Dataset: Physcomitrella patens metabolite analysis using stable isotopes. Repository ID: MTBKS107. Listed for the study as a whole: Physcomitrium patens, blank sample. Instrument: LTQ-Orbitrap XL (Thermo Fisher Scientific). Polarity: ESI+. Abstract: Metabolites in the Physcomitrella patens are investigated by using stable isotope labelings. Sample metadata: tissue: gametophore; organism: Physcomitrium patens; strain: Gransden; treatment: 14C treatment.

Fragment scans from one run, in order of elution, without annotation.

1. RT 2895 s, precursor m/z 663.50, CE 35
main peaks [over 20%]	645.46; 571.51; 553.48
other peaks [up to 20%]	644.83; 627.50; 607.23; 589.52; 579.48; 551.28; 363.35; 361.29; 359.29; 287.30; 285.18; 283.39; 269.24; 267.29; 265.24

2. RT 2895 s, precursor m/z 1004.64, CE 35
main peaks [over 20%]	986.23; 663.48; 361.32
other peaks [up to 20%]	970.61; 950.95; 860.54; 834.55; 805.76; 725.31; 723.75; 721.46; 521.49; 493.38; 485.62; 457.19; 363.42; 359.70; 359.02

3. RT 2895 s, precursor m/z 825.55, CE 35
main peaks [over 20%]	807.26; 663.50
other peaks [up to 20%]	825.85; 789.47; 771.42; 717.49; 705.43; 684.27; 661.51; 645.42; 528.65; 494.40; 487.36; 383.36; 375.44; 361.47; 327.30; 267.43

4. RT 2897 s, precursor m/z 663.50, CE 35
main peaks [over 20%]	646.47; 645.52; 572.46; 571.47; 359.28
other peaks [up to 20%]	644.70; 607.30; 593.51; 590.51; 589.41; 553.48; 363.35; 361.31; 287.29; 285.26; 283.15; 269.22; 267.18

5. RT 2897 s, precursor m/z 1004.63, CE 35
main peaks [over 20%]	986.41; 910.42; 663.23
other peaks [up to 20%]	931.53; 904.23; 879.80; 807.63; 788.97; 695.53; 645.49; 623.91; 571.45; 498.28; 496.47; 469.49; 461.35; 421.35; 361.47

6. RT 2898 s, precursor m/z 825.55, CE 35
main peaks [over 20%]	807.49; 789.70; 771.30; 663.44
other peaks [up to 20%]	825.46; 793.41; 789.09; 747.38; 717.35; 705.41; 697.74; 684.62; 662.78; 661.56; 651.94; 643.43; 553.53; 523.18

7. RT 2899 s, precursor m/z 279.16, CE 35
main peaks [over 20%]	204.84; 149.08
other peaks [up to 20%]	205.87

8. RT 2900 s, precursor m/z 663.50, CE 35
main peaks [over 20%]	645.44; 571.49
other peaks [up to 20%]	607.30; 589.42; 579.46; 553.48; 525.48; 487.39; 363.39; 361.42; 359.37; 357.23; 287.18; 285.23; 283.24; 269.36; 267.33; 265.22

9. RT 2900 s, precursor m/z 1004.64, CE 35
main peaks [over 20%]	986.44; 985.52; 969.69; 968.24; 910.24; 904.13; 892.27; 807.26; 748.32; 725.21; 680.60; 663.38; 617.60; 527.42; 496.33; 361.24; 359.22
other peaks [up to 20%]	349.43

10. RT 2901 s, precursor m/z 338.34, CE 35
main peaks [over 20%]	321.23; 303.42
other peaks [up to 20%]	282.27; 268.39; 254.33; 240.27; 226.28; 212.23; 198.23; 177.26; 163.25; 149.25; 135.10

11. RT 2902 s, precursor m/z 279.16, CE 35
main peaks [over 20%]	204.84; 149.07

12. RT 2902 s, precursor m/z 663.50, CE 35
main peaks [over 20%]	645.41; 571.46
other peaks [up to 20%]	627.54; 607.40; 589.56; 579.50; 553.45; 551.33; 539.31; 487.37; 363.28; 361.25; 359.26; 287.26; 285.35; 283.29; 269.33; 267.26

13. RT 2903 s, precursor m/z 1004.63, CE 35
main peaks [over 20%]	986.23; 891.54; 806.41; 663.45; 659.38; 619.60; 521.46; 496.85; 485.49; 419.26; 359.25
other peaks [up to 20%]	967.85; 925.66; 901.62; 807.12; 784.44; 525.15; 493.50

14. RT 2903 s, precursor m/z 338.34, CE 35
main peaks [over 20%]	321.22; 303.32
other peaks [up to 20%]	282.34; 268.26; 254.18; 240.22; 226.22; 198.15; 163.19; 149.18

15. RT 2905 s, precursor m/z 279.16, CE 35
main peaks [over 20%]	204.79
other peaks [up to 20%]	149.03

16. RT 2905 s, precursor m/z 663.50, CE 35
main peaks [over 20%]	645.44; 571.51; 553.46
other peaks [up to 20%]	627.37; 607.35; 589.45; 579.43; 565.51; 551.39; 487.44; 389.31; 363.36; 361.45; 359.28; 287.37; 285.26; 283.32; 267.27

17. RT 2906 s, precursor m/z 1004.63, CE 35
main peaks [over 20%]	986.66; 985.85; 972.16; 887.68; 817.24; 789.19; 774.34; 717.42; 663.64; 662.99; 660.57; 552.81; 548.81; 497.55; 496.38; 359.33; 353.35; 296.23

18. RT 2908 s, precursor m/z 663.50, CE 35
main peaks [over 20%]	645.43; 571.54
other peaks [up to 20%]	607.34; 589.62; 579.44; 553.53; 551.36; 487.51; 407.47; 363.36; 361.39; 359.31; 287.34; 285.31; 283.35; 271.36; 269.37; 267.28

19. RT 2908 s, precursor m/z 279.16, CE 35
main peaks [over 20%]	204.87
other peaks [up to 20%]	149.07

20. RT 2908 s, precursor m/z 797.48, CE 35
main peaks [over 20%]	781.20; 658.36; 640.42
other peaks [up to 20%]	657.60; 639.53

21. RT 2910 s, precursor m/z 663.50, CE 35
main peaks [over 20%]	645.42; 571.50; 553.41
other peaks [up to 20%]	607.38; 589.43; 579.46; 551.32; 461.54; 363.32; 361.29; 359.26; 357.32; 287.13; 285.39; 283.25; 269.27; 267.23; 265.22

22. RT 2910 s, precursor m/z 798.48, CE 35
main peaks [over 20%]	782.27; 781.67; 659.33; 658.53; 641.38
other peaks [up to 20%]	640.54

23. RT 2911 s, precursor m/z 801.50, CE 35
main peaks [over 20%]	783.22; 660.32; 642.37
other peaks [up to 20%]	659.50; 641.36

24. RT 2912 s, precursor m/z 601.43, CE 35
main peaks [over 20%]	584.37; 583.64; 510.41
other peaks [up to 20%]	566.45; 509.49; 492.48; 491.48; 422.37; 394.31; 393.29; 376.36; 287.29; 222.16; 221.10

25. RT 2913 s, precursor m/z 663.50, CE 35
main peaks [over 20%]	645.46; 571.41; 553.45
other peaks [up to 20%]	627.57; 607.45; 589.45; 579.49; 551.33; 539.44; 487.43; 363.16; 361.36; 359.28; 287.22; 285.21; 283.19; 269.32; 267.24

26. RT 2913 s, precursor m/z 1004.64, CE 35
main peaks [over 20%]	987.57; 986.72; 972.44; 911.56; 901.85; 870.63; 690.31; 663.47; 660.31; 659.52; 645.86; 645.03; 597.74; 499.55; 496.34; 401.58; 359.50; 293.17

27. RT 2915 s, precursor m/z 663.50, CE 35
main peaks [over 20%]	645.41; 607.31; 571.40; 553.48
other peaks [up to 20%]	627.39; 589.53; 579.37; 551.27; 421.41; 363.34; 361.26; 359.35; 287.22; 285.31; 283.13; 269.40; 267.14; 265.22

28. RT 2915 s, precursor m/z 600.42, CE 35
main peaks [over 20%]	582.54; 581.61; 508.38; 507.28; 442.31; 392.39; 391.25; 287.36; 222.13; 221.12
other peaks [up to 20%]	564.24; 520.34; 420.39; 419.55; 418.91; 373.35; 364.94; 247.18

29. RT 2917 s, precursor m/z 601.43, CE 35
main peaks [over 20%]	583.29; 509.36; 491.33
other peaks [up to 20%]	584.44; 565.37; 520.26; 510.39; 508.62; 419.35; 393.40; 301.20; 221.20; 209.13

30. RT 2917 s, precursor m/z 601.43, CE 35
main peaks [over 20%]	584.46; 583.35; 510.39
other peaks [up to 20%]	566.45; 528.36; 509.45; 492.49; 491.46; 421.40; 394.31; 393.32; 302.21; 287.29; 222.18; 221.18

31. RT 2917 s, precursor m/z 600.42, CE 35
main peaks [over 20%]	582.42; 508.49; 222.25; 221.16
other peaks [up to 20%]	585.45; 581.39; 564.24; 507.45; 490.42; 442.49; 441.70; 420.43; 419.40; 402.38; 392.28; 391.28; 299.28; 234.25

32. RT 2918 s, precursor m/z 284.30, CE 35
main peaks [over 20%]	228.31; 214.27; 200.24; 186.29; 172.20; 158.12; 144.20; 130.16; 116.03; 102.06; 88.12
other peaks [up to 20%]	284.32; 266.29; 242.27; 135.08; 107.18; 100.12; 97.03

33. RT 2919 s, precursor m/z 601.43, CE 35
main peaks [over 20%]	584.35; 583.40; 510.34; 509.37; 221.11
other peaks [up to 20%]	566.40; 565.37; 492.50; 491.43; 421.38; 394.35; 393.35; 376.37; 301.22; 287.28; 222.12; 209.15

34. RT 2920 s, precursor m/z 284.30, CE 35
main peaks [over 20%]	214.20; 200.19; 186.20; 172.23; 130.16; 116.11; 102.04; 88.05
other peaks [up to 20%]	284.45; 266.20; 242.25; 228.19; 158.21; 144.24; 135.24; 100.15; 97.12; 95.11

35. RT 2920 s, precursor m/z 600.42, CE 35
main peaks [over 20%]	582.26; 564.40; 508.26; 442.35; 419.27; 392.22; 391.09; 222.21; 221.25
other peaks [up to 20%]	585.38; 583.36; 525.79; 520.34; 507.37; 402.39; 300.28; 299.04; 209.00

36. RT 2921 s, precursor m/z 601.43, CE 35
main peaks [over 20%]	585.39; 584.60; 511.42
other peaks [up to 20%]	567.39; 510.38; 493.39; 492.32; 422.55; 395.31; 394.31; 393.32; 377.29; 368.38; 313.24; 301.32; 223.16; 222.15; 221.13

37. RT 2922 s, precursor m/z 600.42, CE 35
main peaks [over 20%]	582.46; 581.55; 508.52; 507.50; 442.22; 419.27; 392.38; 391.26; 352.23; 222.16; 221.09
other peaks [up to 20%]	585.41; 564.77; 506.35; 380.43; 287.24; 247.27; 204.26

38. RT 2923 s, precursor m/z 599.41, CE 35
main peaks [over 20%]	581.34; 507.41; 419.40; 391.28; 221.22
other peaks [up to 20%]	563.35; 506.75; 453.49; 441.36; 427.38; 373.29; 365.34; 299.23; 281.31; 247.24; 211.18; 207.23; 203.14

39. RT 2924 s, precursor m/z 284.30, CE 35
main peaks [over 20%]	228.27; 214.29; 200.28; 172.20; 158.12; 130.18; 116.08; 102.18; 88.00
other peaks [up to 20%]	284.39; 266.22; 242.39; 186.30; 149.13; 144.21; 100.14; 97.10; 95.04

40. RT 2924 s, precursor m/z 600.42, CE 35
main peaks [over 20%]	585.38; 583.60; 582.36; 581.34; 564.47; 508.42; 507.74; 442.41; 407.36; 392.28; 391.29; 352.22; 222.23; 221.17
other peaks [up to 20%]	420.44; 390.42; 247.14; 209.23

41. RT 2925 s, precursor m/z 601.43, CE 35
main peaks [over 20%]	585.52; 584.89; 511.47
other peaks [up to 20%]	567.49; 549.51; 547.33; 510.31; 509.50; 493.49; 492.51; 395.32; 394.27; 376.44; 222.12; 221.17

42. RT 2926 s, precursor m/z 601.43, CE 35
main peaks [over 20%]	584.44; 583.59; 510.47; 221.11
other peaks [up to 20%]	566.42; 565.41; 509.41; 492.43; 491.39; 422.43; 421.29; 394.28; 393.20; 378.27; 301.16; 287.29; 222.22; 209.17

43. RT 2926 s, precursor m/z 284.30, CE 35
main peaks [over 20%]	228.29; 214.31; 200.34; 186.26; 172.24; 116.14; 102.04; 88.07
other peaks [up to 20%]	284.53; 266.28; 242.31; 158.21; 144.12; 130.11; 109.15; 100.16; 97.13; 95.22

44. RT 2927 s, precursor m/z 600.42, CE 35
main peaks [over 20%]	585.39; 582.52; 581.86; 544.49; 508.36; 420.27; 392.29; 247.25; 222.25; 221.12
other peaks [up to 20%]	583.36; 507.16; 453.38; 442.31; 427.36; 391.28; 373.96; 352.23

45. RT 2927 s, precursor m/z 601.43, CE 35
main peaks [over 20%]	585.35
other peaks [up to 20%]	567.38; 529.45; 511.49; 510.48; 493.49; 492.80; 395.39; 394.36; 301.21; 286.45; 223.22; 222.18; 221.12

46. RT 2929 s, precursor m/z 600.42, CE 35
main peaks [over 20%]	582.50; 508.31; 442.19; 392.36; 222.26; 221.15
other peaks [up to 20%]	583.53; 581.86; 564.51; 544.30; 428.39; 420.46; 391.35; 351.63; 297.07; 287.23; 275.24; 203.22

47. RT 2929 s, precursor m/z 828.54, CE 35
main peaks [over 20%]	796.29; 566.20
other peaks [up to 20%]	810.46; 809.52; 774.11; 769.39; 738.57; 666.47; 665.44; 613.13; 502.36; 353.20

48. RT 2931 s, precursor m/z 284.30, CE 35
main peaks [over 20%]	228.34; 214.33; 200.29; 186.14; 172.22; 158.17; 130.09; 116.11; 102.04; 88.12
other peaks [up to 20%]	284.43; 266.10; 242.31; 144.20; 135.21; 100.16; 97.12; 95.04

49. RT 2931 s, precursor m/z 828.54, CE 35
main peaks [over 20%]	796.46
other peaks [up to 20%]	810.58; 809.76; 795.84; 790.31; 769.66; 739.59; 738.56; 665.67; 664.97; 613.37; 566.25; 548.52; 502.38

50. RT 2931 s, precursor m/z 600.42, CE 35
main peaks [over 20%]	583.39; 582.22; 508.55; 506.89; 392.35; 352.05; 221.05
other peaks [up to 20%]	585.36; 567.13; 564.28; 520.39; 442.57; 418.93; 402.02; 391.28; 366.45; 247.34; 222.17

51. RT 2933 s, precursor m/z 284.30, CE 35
main peaks [over 20%]	228.37; 214.23; 200.21; 186.29; 172.21; 158.20; 130.22; 116.16; 102.14; 88.04
other peaks [up to 20%]	284.38; 266.36; 242.34; 144.17; 135.12; 121.04; 107.18; 97.10

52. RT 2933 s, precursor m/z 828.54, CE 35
main peaks [over 20%]	796.46
other peaks [up to 20%]	810.65; 809.85; 666.45; 665.62; 664.60; 645.51; 566.33; 502.38

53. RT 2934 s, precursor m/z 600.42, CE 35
main peaks [over 20%]	583.47; 582.46; 581.83; 564.35; 508.44; 442.36; 420.40; 392.30; 391.34; 299.33; 222.18; 221.15
other peaks [up to 20%]	581.22; 506.78; 419.56; 402.33; 309.30; 207.28

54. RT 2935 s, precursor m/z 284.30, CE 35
main peaks [over 20%]	228.26; 214.33; 200.25; 186.30; 172.24; 130.14; 116.04; 102.06; 88.09
other peaks [up to 20%]	284.37; 256.37; 242.24; 158.26; 144.17; 135.11; 100.02; 97.10; 95.05

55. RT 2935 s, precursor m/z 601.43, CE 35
main peaks [over 20%]	584.50; 583.43; 510.43
other peaks [up to 20%]	566.41; 528.49; 509.35; 492.41; 491.45; 394.31; 393.38; 222.17; 221.15; 209.17

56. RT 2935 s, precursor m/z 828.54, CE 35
main peaks [over 20%]	796.51; 566.23
other peaks [up to 20%]	810.32; 809.51; 795.90; 791.57; 785.23; 665.68; 664.92; 613.61; 613.01; 548.41; 530.43; 502.43

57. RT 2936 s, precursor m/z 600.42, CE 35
main peaks [over 20%]	582.42; 581.43; 508.39; 507.41; 392.39; 222.19; 221.21
other peaks [up to 20%]	564.42; 556.98; 526.32; 442.51; 427.31; 420.24; 419.37; 391.33; 352.23; 287.29; 247.26

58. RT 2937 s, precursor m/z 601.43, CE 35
main peaks [over 20%]	583.34; 509.36; 491.42; 221.12
other peaks [up to 20%]	584.33; 565.52; 520.25; 508.47; 393.41; 301.32; 299.10

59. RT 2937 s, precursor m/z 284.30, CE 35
main peaks [over 20%]	228.35; 214.34; 200.20; 186.26; 172.12; 158.21; 144.11; 130.17; 116.16; 102.00; 88.08
other peaks [up to 20%]	284.34; 242.30; 135.11; 111.16; 107.13; 100.07; 97.09

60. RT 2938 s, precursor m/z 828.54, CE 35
main peaks [over 20%]	796.29
other peaks [up to 20%]	810.50; 809.35; 773.74; 665.72; 664.89; 613.24; 566.16; 502.45

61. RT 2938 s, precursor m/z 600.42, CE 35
main peaks [over 20%]	582.44; 581.70; 508.32; 392.37; 391.35; 222.25; 221.14
other peaks [up to 20%]	564.21; 442.37; 441.76; 428.51; 420.50; 419.39; 389.25; 374.30; 352.39; 209.23; 203.25

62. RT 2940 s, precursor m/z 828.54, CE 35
main peaks [over 20%]	796.37
other peaks [up to 20%]	810.58; 809.51; 801.54; 774.59; 666.69; 666.08; 665.24; 613.65; 566.36; 548.46; 502.45

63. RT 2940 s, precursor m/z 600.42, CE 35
main peaks [over 20%]	582.43; 581.52; 508.47; 419.31; 392.33; 391.36; 222.20; 221.14
other peaks [up to 20%]	585.36; 583.22; 507.64; 442.47; 420.42; 390.37; 373.58; 365.27; 299.46; 203.19

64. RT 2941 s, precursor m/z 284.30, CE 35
main peaks [over 20%]	214.25; 200.22; 186.25; 172.26; 130.14; 116.11; 102.05; 88.04
other peaks [up to 20%]	284.32; 242.29; 228.32; 158.22; 144.20; 120.96; 107.00; 100.14; 97.15; 95.05

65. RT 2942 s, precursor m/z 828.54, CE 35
main peaks [over 20%]	796.44; 665.60
other peaks [up to 20%]	810.56; 809.60; 792.62; 686.69; 645.46; 613.43; 566.36; 548.19; 502.42

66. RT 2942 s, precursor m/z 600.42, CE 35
main peaks [over 20%]	582.43; 581.41; 564.47; 508.48; 507.65; 419.37; 392.24; 222.20; 221.14
other peaks [up to 20%]	442.31; 428.38; 420.34; 391.31; 387.42; 352.39; 247.07; 207.20; 203.36

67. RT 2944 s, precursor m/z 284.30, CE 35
main peaks [over 20%]	228.28; 214.34; 200.24; 186.20; 172.17; 158.22; 130.13; 116.14; 102.05; 88.05
other peaks [up to 20%]	284.39; 242.26; 149.12; 144.19; 135.13; 111.14; 100.06; 97.06

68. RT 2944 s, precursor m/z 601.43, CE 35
main peaks [over 20%]	584.43; 583.59; 510.40
other peaks [up to 20%]	566.44; 528.36; 509.37; 492.51; 491.51; 394.34; 393.47; 376.38; 302.19; 301.25; 288.34; 287.30; 222.15; 221.14

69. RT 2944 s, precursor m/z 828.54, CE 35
main peaks [over 20%]	796.37
other peaks [up to 20%]	810.51; 809.44; 792.44; 791.61; 686.71; 676.21; 665.47; 664.47; 645.53; 630.60; 613.48; 566.28; 548.25; 520.41; 502.37

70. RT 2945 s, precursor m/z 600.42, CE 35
main peaks [over 20%]	583.29; 582.50; 581.73; 508.48; 442.31; 420.30; 419.33; 392.38; 391.25; 222.07; 221.15
other peaks [up to 20%]	585.53; 526.31; 428.42; 427.28; 387.31; 352.14; 203.34

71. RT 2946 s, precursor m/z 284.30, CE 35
main peaks [over 20%]	228.23; 214.24; 200.27; 186.26; 172.27; 130.17; 116.07; 102.12; 88.09
other peaks [up to 20%]	284.38; 242.27; 158.18; 144.13; 121.15; 107.07; 99.95; 95.09; 93.18

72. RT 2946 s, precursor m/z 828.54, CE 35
main peaks [over 20%]	796.35
other peaks [up to 20%]	810.40; 809.13; 792.47; 665.72; 566.38; 548.24; 520.24; 502.38

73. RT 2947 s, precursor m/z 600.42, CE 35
main peaks [over 20%]	582.41; 581.46; 508.34; 442.34; 420.30; 419.30; 392.34; 222.26; 221.18
other peaks [up to 20%]	585.43; 564.41; 544.33; 507.01; 428.32; 391.26; 365.10; 352.35; 299.35

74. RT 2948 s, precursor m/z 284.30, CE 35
main peaks [over 20%]	228.24; 214.25; 200.24; 186.19; 172.26; 144.25; 130.08; 116.16; 102.13; 88.04
other peaks [up to 20%]	284.42; 242.34; 158.22; 149.11; 109.07; 107.16; 97.06; 95.03
